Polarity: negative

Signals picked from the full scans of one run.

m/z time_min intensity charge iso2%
359.707 0.12 2.5e1 - -
410.684 0.12 1.4e1 - -
636.586 0.14 1.5e1 - -
216.824 0.15 2.2e1 - -
472.671 0.15 1.8e1 - -
401.790 0.15 1.6e1 - -
297.796 0.15 1.3e1 - -
435.658 0.17 2.0e1 - -
639.573 0.17 2.0e1 - -
509.611 0.17 1.7e1 - -
420.677 0.17 1.6e1 - -
142.891 0.20 1.9e1 - -
588.591 0.22 2.6e1 - -
219.820 0.22 2.3e1 - -
309.770 0.22 2.2e1 - -
187.881 0.22 1.5e1 - -
321.743 0.22 1.5e1 - -
525.687 0.22 1.2e1 - -
358.706 0.24 2.2e1 - -
324.740 0.24 1.4e1 - -
741.479 0.24 1.3e1 - -
340.849 0.25 2.3e1 - -
240.859 0.27 3.1e1 - -
359.713 0.27 2.5e1 - -
508.595 0.27 2.3e1 - -
443.680 0.27 2.0e1 - -
184.885 0.27 1.6e1 - -
399.707 0.27 1.2e1 - -
445.661 0.29 2.2e1 - -
216.820 0.29 1.9e1 - -
214.824 0.29 1.7e1 - -
310.772 0.31 4.0e1 - -
375.702 0.32 1.7e1 - -
528.706 0.32 1.6e1 - -
438.676 0.32 1.5e1 - -
291.772 0.34 2.0e1 - -
402.706 0.34 1.7e1 - -
359.706 0.36 2.9e1 - -
392.812 0.36 2.5e1 - -
450.740 0.36 1.5e1 - -
